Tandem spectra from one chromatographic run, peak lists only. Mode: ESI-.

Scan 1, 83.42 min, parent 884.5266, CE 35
339.846, Intensität 587
415.148, Intensität 484
528.067, Intensität 458
565.306, Intensität 329
597.398, Intensität 381
669.523, Intensität 304
678.423, Intensität 975
686.268, Intensität 459
701.331, Intensität 433
721.656, Intensität 999
761.744, Intensität 380
840.182, Intensität 536
840.817, Intensität 536
863.936, Intensität 928

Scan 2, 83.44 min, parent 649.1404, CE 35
307.203, Intensität 53
523.229, Intensität 52
528.310, Intensität 38
546.517, Intensität 46
551.349, Intensität 38
553.168, Intensität 59
583.015, Intensität 71
588.608, Intensität 35
605.243, Intensität 999
607.216, Intensität 58
612.255, Intensität 39
613.353, Intensität 149
628.879, Intensität 39
631.403, Intensität 117

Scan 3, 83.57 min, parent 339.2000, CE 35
161.074, Intensität 65
170.061, Intensität 81
177.099, Intensität 70
183.046, Intensität 999
184.057, Intensität 85
197.031, Intensität 58
198.148, Intensität 25
225.122, Intensität 39
279.310, Intensität 159
295.119, Intensität 96
297.312, Intensität 949
321.294, Intensität 135
323.168, Intensität 25
324.240, Intensität 28

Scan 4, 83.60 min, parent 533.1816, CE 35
178.146, Intensität 26
193.081, Intensität 999
203.184, Intensität 29
223.903, Intensität 28
311.241, Intensität 53
339.370, Intensität 224
433.193, Intensität 43
441.206, Intensität 21
445.497, Intensität 26
489.340, Intensität 163
491.294, Intensität 90
513.228, Intensität 51
515.341, Intensität 88
517.389, Intensität 49

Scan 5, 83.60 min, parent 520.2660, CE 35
452.319, Intensität 999
474.172, Intensität 29
475.660, Intensität 14
501.485, Intensität 33
502.432, Intensität 37
503.362, Intensität 27

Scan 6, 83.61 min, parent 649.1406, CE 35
313.253, Intensität 21
452.448, Intensität 16
515.694, Intensität 17
537.264, Intensität 21
563.596, Intensität 17
583.113, Intensität 27
589.583, Intensität 46
603.204, Intensität 56
605.178, Intensität 999
612.475, Intensität 14
613.328, Intensität 44
628.806, Intensität 25
630.369, Intensität 25
631.374, Intensität 71

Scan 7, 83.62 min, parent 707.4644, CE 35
261.258, Intensität 18
277.246, Intensität 626
279.204, Intensität 999
367.838, Intensität 26
405.051, Intensität 36
427.107, Intensität 20
445.384, Intensität 91
447.428, Intensität 47
474.932, Intensität 38
506.467, Intensität 18
645.534, Intensität 28
657.561, Intensität 19
662.653, Intensität 26
689.381, Intensität 34

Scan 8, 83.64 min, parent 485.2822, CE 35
280.104, Intensität 448
281.243, Intensität 48
413.356, Intensität 80
421.372, Intensität 425
422.458, Intensität 119
427.277, Intensität 69
428.293, Intensität 249
429.252, Intensität 348
430.370, Intensität 66
455.338, Intensität 65
467.365, Intensität 32
469.283, Intensität 999
470.351, Intensität 668
471.451, Intensität 107

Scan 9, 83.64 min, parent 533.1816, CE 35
178.001, Intensität 51
192.990, Intensität 999
212.912, Intensität 26
279.102, Intensität 24
339.209, Intensität 252
341.043, Intensität 46
386.010, Intensität 24
428.975, Intensität 29
474.800, Intensität 37
489.358, Intensität 54
491.416, Intensität 124
515.425, Intensität 40
517.496, Intensität 46
518.126, Intensität 26

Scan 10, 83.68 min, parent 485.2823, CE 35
280.106, Intensität 455
281.208, Intensität 57
386.105, Intensität 41
413.260, Intensität 72
421.342, Intensität 459
422.489, Intensität 119
427.435, Intensität 76
428.279, Intensität 221
429.271, Intensität 360
430.238, Intensität 57
455.205, Intensität 54
469.368, Intensität 999
470.313, Intensität 580
471.295, Intensität 78

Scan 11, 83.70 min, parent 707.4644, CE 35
211.088, Intensität 40
277.304, Intensität 746
279.251, Intensität 999
347.328, Intensität 27
377.240, Intensität 27
445.350, Intensität 89
447.119, Intensität 39
471.310, Intensität 43
475.018, Intensität 43
481.254, Intensität 34
643.148, Intensität 29
661.288, Intensität 69
671.567, Intensität 46
689.529, Intensität 133

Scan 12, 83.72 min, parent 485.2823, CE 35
280.102, Intensität 485
281.221, Intensität 52
386.087, Intensität 42
413.374, Intensität 77
421.385, Intensität 426
422.441, Intensität 92
427.338, Intensität 65
428.288, Intensität 252
429.245, Intensität 343
430.375, Intensität 65
455.308, Intensität 72
469.322, Intensität 999
470.357, Intensität 580
471.452, Intensität 81

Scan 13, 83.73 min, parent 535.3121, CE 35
192.953, Intensität 18
253.227, Intensität 451
300.363, Intensität 28
375.012, Intensität 22
431.385, Intensität 27
443.025, Intensität 18
473.347, Intensität 30
476.967, Intensität 23
489.061, Intensität 999
491.031, Intensität 42
493.227, Intensität 23
517.454, Intensität 24
518.402, Intensität 24
519.143, Intensität 18

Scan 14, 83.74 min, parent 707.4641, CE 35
277.267, Intensität 724
279.279, Intensität 999
353.153, Intensität 23
427.223, Intensität 33
445.320, Intensität 103
447.197, Intensität 97
471.420, Intensität 25
647.161, Intensität 24
651.005, Intensität 22
661.121, Intensität 29
662.906, Intensität 33
663.528, Intensität 44
688.881, Intensität 27
689.645, Intensität 62

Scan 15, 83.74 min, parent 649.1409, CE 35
270.231, Intensität 36
432.166, Intensität 30
441.300, Intensität 39
519.537, Intensität 39
532.690, Intensität 62
553.322, Intensität 50
581.084, Intensität 35
589.059, Intensität 59
601.875, Intensität 35
603.283, Intensität 91
605.186, Intensität 999
608.701, Intensität 41
613.394, Intensität 69
631.345, Intensität 73

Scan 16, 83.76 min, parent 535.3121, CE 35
253.261, Intensität 533
273.207, Intensität 15
300.236, Intensität 46
301.358, Intensität 25
325.271, Intensität 15
375.255, Intensität 37
467.288, Intensität 17
473.511, Intensität 45
489.168, Intensität 999
491.374, Intensität 76
498.461, Intensität 15
499.187, Intensität 38
517.482, Intensität 76
519.284, Intensität 63

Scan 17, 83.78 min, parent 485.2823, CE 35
280.176, Intensität 183
281.210, Intensität 265
282.231, Intensität 93
415.199, Intensität 59
421.868, Intensität 86
423.478, Intensität 350
424.495, Intensität 83
429.147, Intensität 334
430.286, Intensität 334
431.343, Intensität 263
457.311, Intensität 52
470.520, Intensität 570
471.343, Intensität 999
472.387, Intensität 281

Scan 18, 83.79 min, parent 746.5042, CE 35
255.195, Intensität 999
256.260, Intensität 187
391.368, Intensität 172
392.400, Intensität 146
416.352, Intensität 331
489.107, Intensität 188
507.240, Intensität 371
508.379, Intensität 146
509.361, Intensität 333
510.207, Intensität 503
682.020, Intensität 724
686.269, Intensität 290
700.139, Intensität 166
702.643, Intensität 168

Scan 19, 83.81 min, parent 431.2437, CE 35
144.984, Intensität 999
163.027, Intensität 34
268.938, Intensität 17
413.279, Intensität 29

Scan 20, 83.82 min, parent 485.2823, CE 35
280.125, Intensität 497
281.142, Intensität 168
386.347, Intensität 43
413.245, Intensität 71
421.400, Intensität 363
422.417, Intensität 297
427.273, Intensität 44
428.297, Intensität 298
429.353, Intensität 441
430.267, Intensität 191
455.315, Intensität 42
469.296, Intensität 850
470.309, Intensität 999
471.314, Intensität 322

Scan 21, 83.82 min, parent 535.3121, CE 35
194.160, Intensität 13
253.189, Intensität 368
274.956, Intensität 12
300.084, Intensität 41
343.159, Intensität 40
451.457, Intensität 14
461.060, Intensität 14
463.324, Intensität 12
483.328, Intensität 13
489.082, Intensität 999
491.236, Intensität 79
515.038, Intensität 15
516.659, Intensität 28
517.407, Intensität 38

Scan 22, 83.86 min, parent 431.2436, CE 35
144.977, Intensität 999
163.047, Intensität 45
269.083, Intensität 16
281.088, Intensität 10
285.271, Intensität 66
413.370, Intensität 22

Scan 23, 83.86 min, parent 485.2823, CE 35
280.168, Intensität 400
281.144, Intensität 202
414.286, Intensität 44
421.510, Intensität 258
422.440, Intensität 405
428.415, Intensität 209
429.291, Intensität 328
430.345, Intensität 231
431.384, Intensität 43
455.331, Intensität 45
456.255, Intensität 51
469.328, Intensität 468
470.302, Intensität 999
471.366, Intensität 431

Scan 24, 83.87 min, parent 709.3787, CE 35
249.177, Intensität 305
277.320, Intensität 432
278.256, Intensität 388
279.224, Intensität 999
280.256, Intensität 721
447.413, Intensität 158
448.365, Intensität 83
459.265, Intensität 201
471.161, Intensität 102
477.365, Intensität 653
564.695, Intensität 166
649.291, Intensität 118
662.979, Intensität 93
691.221, Intensität 285

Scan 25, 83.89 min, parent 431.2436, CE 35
144.984, Intensität 999
163.059, Intensität 41
285.288, Intensität 77
413.383, Intensität 23

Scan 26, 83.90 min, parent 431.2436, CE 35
144.985, Intensität 999
145.982, Intensität 96
162.981, Intensität 33
285.193, Intensität 68
286.322, Intensität 15
413.326, Intensität 13

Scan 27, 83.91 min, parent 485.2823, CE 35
280.211, Intensität 422
281.236, Intensität 236
414.274, Intensität 52
421.354, Intensität 187
422.413, Intensität 484
423.434, Intensität 63
427.354, Intensität 50
428.308, Intensität 203
429.345, Intensität 390
430.341, Intensität 315
468.786, Intensität 108
469.518, Intensität 506
470.350, Intensität 999
471.328, Intensität 582

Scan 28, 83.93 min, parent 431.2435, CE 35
145.000, Intensität 999
146.058, Intensität 74
163.004, Intensität 38
285.237, Intensität 61
286.260, Intensität 10
413.286, Intensität 18

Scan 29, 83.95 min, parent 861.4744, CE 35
260.196, Intensität 322
303.254, Intensität 143
307.217, Intensität 18
321.223, Intensität 702
347.149, Intensität 74
405.073, Intensität 28
539.265, Intensität 43
565.426, Intensität 24
583.391, Intensität 50
815.383, Intensität 139
817.875, Intensität 26
842.146, Intensität 20
843.398, Intensität 999
844.357, Intensität 28

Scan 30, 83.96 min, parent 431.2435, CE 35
144.941, Intensität 999
146.044, Intensität 751
147.046, Intensität 245
152.988, Intensität 20
163.097, Intensität 28
164.026, Intensität 39
269.284, Intensität 13
285.238, Intensität 19
286.297, Intensität 44
287.232, Intensität 40
387.101, Intensität 218
396.901, Intensität 12
415.482, Intensität 77
417.093, Intensität 19

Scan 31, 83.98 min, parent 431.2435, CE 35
145.028, Intensität 999
146.080, Intensität 89
163.031, Intensität 37
285.212, Intensität 55
286.265, Intensität 11
413.314, Intensität 23

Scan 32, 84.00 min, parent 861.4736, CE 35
260.177, Intensität 217
277.195, Intensität 144
303.230, Intensität 135
321.265, Intensität 817
347.263, Intensität 57
539.382, Intensität 32
564.901, Intensität 21
583.239, Intensität 76
681.887, Intensität 29
777.032, Intensität 19
815.470, Intensität 172
841.148, Intensität 28
843.448, Intensität 999
844.382, Intensität 24

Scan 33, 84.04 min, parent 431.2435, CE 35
144.957, Intensität 999
146.053, Intensität 673
147.103, Intensität 117
163.093, Intensität 45
164.052, Intensität 16
165.080, Intensität 31
285.247, Intensität 40
286.316, Intensität 75
287.257, Intensität 27
331.241, Intensität 20
371.208, Intensität 18
387.283, Intensität 111
414.360, Intensität 22
415.395, Intensität 59

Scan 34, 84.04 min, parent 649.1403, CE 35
270.306, Intensität 31
287.120, Intensität 23
396.001, Intensität 24
428.234, Intensität 27
545.725, Intensität 23
562.639, Intensität 21
569.381, Intensität 31
585.640, Intensität 30
591.057, Intensität 26
604.896, Intensität 160
606.312, Intensität 999
607.457, Intensität 20
631.606, Intensität 41
633.678, Intensität 27

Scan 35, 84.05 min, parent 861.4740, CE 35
260.277, Intensität 315
303.225, Intensität 178
321.179, Intensität 999
347.103, Intensität 45
539.338, Intensität 47
565.395, Intensität 41
583.308, Intensität 87
685.278, Intensität 38
801.552, Intensität 43
814.567, Intensität 42
815.453, Intensität 282
817.836, Intensität 130
843.434, Intensität 930
844.589, Intensität 75

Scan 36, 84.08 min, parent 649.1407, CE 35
317.179, Intensität 13
451.388, Intensität 11
497.074, Intensität 11
504.131, Intensität 11
588.860, Intensität 40
603.704, Intensität 39
605.089, Intensität 73
606.218, Intensität 999
607.259, Intensität 10
631.561, Intensität 73
632.460, Intensität 27

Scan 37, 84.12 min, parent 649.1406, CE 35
412.297, Intensität 16
426.760, Intensität 32
453.306, Intensität 15
559.506, Intensität 31
561.106, Intensität 15
573.469, Intensität 61
574.099, Intensität 20
587.332, Intensität 27
589.721, Intensität 26
603.526, Intensität 94
606.127, Intensität 999
613.642, Intensität 42
631.693, Intensität 166
632.323, Intensität 46

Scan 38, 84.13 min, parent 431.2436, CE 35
144.978, Intensität 999
145.997, Intensität 674
147.012, Intensität 260
162.990, Intensität 37
164.166, Intensität 42
271.094, Intensität 25
285.275, Intensität 41
286.323, Intensität 35
287.280, Intensität 33
373.129, Intensität 26
387.163, Intensität 282
389.353, Intensität 67
414.207, Intensität 40
415.345, Intensität 154

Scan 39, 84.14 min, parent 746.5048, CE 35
255.307, Intensität 567
256.279, Intensität 258
279.297, Intensität 999
280.352, Intensität 350
415.317, Intensität 92
483.373, Intensität 127
489.126, Intensität 99
507.591, Intensität 172
508.719, Intensität 348
509.475, Intensität 206
510.303, Intensität 115
682.042, Intensität 366
699.382, Intensität 84
729.669, Intensität 72

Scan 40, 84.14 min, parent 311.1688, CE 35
170.130, Intensität 34
183.047, Intensität 999
184.099, Intensität 151
198.119, Intensität 94
225.022, Intensität 36
225.875, Intensität 24
247.246, Intensität 50
249.259, Intensität 27
267.141, Intensität 103
268.055, Intensität 22
269.233, Intensität 19
283.075, Intensität 23
293.201, Intensität 201
293.971, Intensität 26

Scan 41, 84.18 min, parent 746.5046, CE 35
255.254, Intensität 999
279.316, Intensität 741
280.244, Intensität 487
391.214, Intensität 180
415.253, Intensität 60
416.337, Intensität 60
488.944, Intensität 72
490.233, Intensität 140
507.910, Intensität 119
509.232, Intensität 425
510.430, Intensität 335
564.538, Intensität 93
682.053, Intensität 466
737.198, Intensität 76

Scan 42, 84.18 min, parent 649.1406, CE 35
295.284, Intensität 416
423.483, Intensität 175
518.933, Intensität 328
522.355, Intensität 269
531.442, Intensität 236
585.006, Intensität 158
589.625, Intensität 273
591.054, Intensität 500
605.212, Intensität 512
606.695, Intensität 459
607.449, Intensität 999
611.394, Intensität 176
632.473, Intensität 699
633.546, Intensität 828

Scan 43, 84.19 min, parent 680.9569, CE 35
281.074, Intensität 294
381.012, Intensität 670
415.230, Intensität 339
431.183, Intensität 495
445.233, Intensität 351
595.472, Intensität 325
605.791, Intensität 269
613.291, Intensität 336
633.894, Intensität 237
635.226, Intensität 431
636.137, Intensität 999
653.665, Intensität 353
662.444, Intensität 316
663.130, Intensität 430

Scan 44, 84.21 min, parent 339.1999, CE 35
170.018, Intensität 93
182.977, Intensität 999
184.105, Intensität 90
197.108, Intensität 92
197.904, Intensität 24
226.119, Intensität 27
239.028, Intensität 38
267.052, Intensität 20
269.101, Intensität 24
278.969, Intensität 28
293.253, Intensität 27
295.222, Intensität 78
297.307, Intensität 37
321.297, Intensität 173

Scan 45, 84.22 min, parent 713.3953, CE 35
397.309, Intensität 85
415.292, Intensität 65
459.437, Intensität 115
485.260, Intensität 111
556.317, Intensität 61
624.740, Intensität 62
649.621, Intensität 79
665.137, Intensität 84
666.630, Intensität 138
667.322, Intensität 999
669.354, Intensität 84
692.984, Intensität 237
695.055, Intensität 141
695.743, Intensität 56

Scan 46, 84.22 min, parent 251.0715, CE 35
96.982, Intensität 226
122.874, Intensität 111
176.903, Intensität 133
183.216, Intensität 123
205.234, Intensität 90
207.056, Intensität 365
207.949, Intensität 194
208.956, Intensität 157
211.178, Intensität 130
215.226, Intensität 152
222.956, Intensität 560
233.092, Intensität 999
235.208, Intensität 258
236.258, Intensität 173

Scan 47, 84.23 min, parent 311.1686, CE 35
169.994, Intensität 36
171.095, Intensität 17
183.003, Intensität 999
184.013, Intensität 141
197.025, Intensität 26
198.030, Intensität 120
212.023, Intensität 16
239.167, Intensität 87
249.232, Intensität 69
253.179, Intensität 34
267.068, Intensität 164
282.970, Intensität 20
293.263, Intensität 264
295.101, Intensität 23

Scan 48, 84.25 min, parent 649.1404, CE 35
588.243, Intensität 29
589.460, Intensität 20
603.136, Intensität 13
604.652, Intensität 32
605.257, Intensität 999
631.204, Intensität 17

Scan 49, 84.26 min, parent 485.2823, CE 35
280.142, Intensität 440
281.244, Intensität 50
386.300, Intensität 36
413.260, Intensität 62
421.388, Intensität 435
422.398, Intensität 98
427.312, Intensität 68
428.367, Intensität 249
429.314, Intensität 355
430.365, Intensität 49
455.265, Intensität 80
469.296, Intensität 999
470.358, Intensität 621
471.453, Intensität 62

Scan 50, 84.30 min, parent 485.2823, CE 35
280.185, Intensität 463
281.298, Intensität 67
386.318, Intensität 36
413.322, Intensität 65
421.424, Intensität 496
422.429, Intensität 88
427.321, Intensität 60
428.276, Intensität 240
429.282, Intensität 362
430.342, Intensität 72
455.368, Intensität 74
469.331, Intensität 999
470.369, Intensität 591
471.280, Intensität 85

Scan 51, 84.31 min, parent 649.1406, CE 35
358.181, Intensität 11
585.028, Intensität 16
587.490, Intensität 11
589.015, Intensität 18
605.232, Intensität 999
606.057, Intensität 12
607.161, Intensität 18
631.469, Intensität 68

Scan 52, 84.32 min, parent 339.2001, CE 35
161.004, Intensität 20
170.102, Intensität 50
177.005, Intensität 19
182.976, Intensität 999
184.106, Intensität 74
197.010, Intensität 44
225.049, Intensität 26
239.046, Intensität 32
279.252, Intensität 35
281.207, Intensität 17
295.268, Intensität 45
297.269, Intensität 41
321.307, Intensität 192
323.316, Intensität 20

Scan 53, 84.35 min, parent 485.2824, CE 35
280.164, Intensität 502
281.310, Intensität 56
386.342, Intensität 37
413.293, Intensität 73
421.379, Intensität 510
422.389, Intensität 105
427.341, Intensität 61
428.287, Intensität 254
429.303, Intensität 390
430.386, Intensität 63
455.396, Intensität 71
469.292, Intensität 999
470.308, Intensität 656
471.367, Intensität 99

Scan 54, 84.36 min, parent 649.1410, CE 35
255.246, Intensität 16
368.936, Intensität 32
463.555, Intensität 14
514.583, Intensität 14
531.398, Intensität 14
587.078, Intensität 19
588.644, Intensität 17
589.254, Intensität 54
591.017, Intensität 15
602.958, Intensität 22
605.074, Intensität 999
615.096, Intensität 12
630.866, Intensität 37
631.501, Intensität 20

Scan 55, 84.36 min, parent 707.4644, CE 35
260.881, Intensität 25
277.201, Intensität 999
429.514, Intensität 33
445.350, Intensität 107
447.369, Intensität 91
471.318, Intensität 70
574.384, Intensität 27
601.276, Intensität 62
606.299, Intensität 49
661.183, Intensität 86
663.164, Intensität 74
666.703, Intensität 43
687.090, Intensität 36
689.358, Intensität 70

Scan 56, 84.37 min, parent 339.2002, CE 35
169.976, Intensität 58
177.089, Intensität 26
183.022, Intensität 999
184.025, Intensität 96
197.109, Intensität 37
225.113, Intensität 35
226.100, Intensität 24
239.144, Intensität 32
275.171, Intensität 52
279.047, Intensität 41
295.122, Intensität 80
297.253, Intensität 134
321.290, Intensität 162
323.355, Intensität 31

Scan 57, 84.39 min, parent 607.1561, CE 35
269.083, Intensität 875
270.047, Intensität 567
271.151, Intensität 562
445.070, Intensität 70
457.095, Intensität 50
473.233, Intensität 51
474.297, Intensität 123
475.271, Intensität 417
487.219, Intensität 50
545.159, Intensität 49
546.267, Intensität 42
547.248, Intensität 434
564.034, Intensität 103
565.211, Intensität 999

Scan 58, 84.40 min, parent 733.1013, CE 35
539.155, Intensität 334
545.350, Intensität 90
605.269, Intensität 313
643.155, Intensität 547
647.108, Intensität 124
648.957, Intensität 155
659.313, Intensität 104
673.212, Intensität 99
682.739, Intensität 113
686.733, Intensität 721
689.021, Intensität 999
710.761, Intensität 99
712.450, Intensität 149
715.638, Intensität 123

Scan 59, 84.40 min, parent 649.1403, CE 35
453.100, Intensität 50
562.567, Intensität 38
587.458, Intensität 43
602.341, Intensität 116
604.316, Intensität 88
605.292, Intensität 87
606.725, Intensität 101
607.388, Intensität 999
621.015, Intensität 133
629.186, Intensität 44
630.134, Intensität 101
631.136, Intensität 56
632.473, Intensität 41
633.260, Intensität 40

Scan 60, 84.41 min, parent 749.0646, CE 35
281.278, Intensität 57
463.346, Intensität 35
495.274, Intensität 59
511.354, Intensität 40
603.122, Intensität 34
607.331, Intensität 55
663.080, Intensität 67
685.248, Intensität 63
702.901, Intensität 999
703.503, Intensität 110
705.003, Intensität 151
730.575, Intensität 83
731.426, Intensität 39
733.562, Intensität 169

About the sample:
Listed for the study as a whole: Petroselinum crispum, blank sample
MS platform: LTQ-FT (Thermo Fisher Scientific)
Sample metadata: organism: Petroselinum crispum; treatment: greenhouse grown; tissue: shoot; cultivar: Paramount
Project: LC-MS analysis of parsley
